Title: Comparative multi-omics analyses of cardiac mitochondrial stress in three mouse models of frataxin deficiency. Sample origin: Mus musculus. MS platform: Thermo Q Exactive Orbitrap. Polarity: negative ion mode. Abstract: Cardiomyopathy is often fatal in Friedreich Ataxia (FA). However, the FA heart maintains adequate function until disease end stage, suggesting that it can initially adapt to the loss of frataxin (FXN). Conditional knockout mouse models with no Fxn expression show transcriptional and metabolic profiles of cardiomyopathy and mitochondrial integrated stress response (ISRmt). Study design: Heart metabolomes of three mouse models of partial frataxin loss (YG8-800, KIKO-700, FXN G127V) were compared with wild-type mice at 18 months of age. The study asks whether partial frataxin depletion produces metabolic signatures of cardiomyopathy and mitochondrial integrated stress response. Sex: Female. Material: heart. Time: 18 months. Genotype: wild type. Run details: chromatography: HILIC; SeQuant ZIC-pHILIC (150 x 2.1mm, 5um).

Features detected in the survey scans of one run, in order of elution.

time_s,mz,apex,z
659,302.055,5.4e4,-
659,332.058,4.6e4,-
659,222.062,3.3e4,-
659,187.061,3.0e4,-
660,236.077,8.9e4,-
660,753.084,8.2e4,-
660,216.087,7.1e4,-
660,654.178,6.0e4,-
660,686.098,5.8e4,-
660,194.046,4.6e4,-
660,270.946,4.3e4,-
660,104.043,3.4e4,-
660,89.002,3.1e4,-
660,128.046,3.0e4,-
661,715.100,1.5e5,-
661,409.051,1.2e5,-
661,688.172,1.1e5,-
661,343.082,8.8e4,-
661,179.045,6.5e4,-
661,171.006,4.6e4,-
661,213.150,2.9e4,-
663,384.030,9.0e4,-
663,73.905,6.2e4,-
663,129.092,6.1e4,-
663,436.051,5.8e4,-
663,512.103,4.7e4,-
663,256.236,4.5e4,-
663,272.944,3.6e4,-
664,556.093,1.7e5,-
664,73.793,1.4e5,-
664,77.015,1.3e5,-
664,299.037,1.3e5,-
664,77.128,5.8e4,-
664,127.998,4.2e4,-
664,233.030,4.2e4,-
664,460.048,3.9e4,-
664,114.030,3.9e4,-
664,583.141,3.7e4,-
664,145.041,3.2e4,-
665,272.045,1.5e5,-
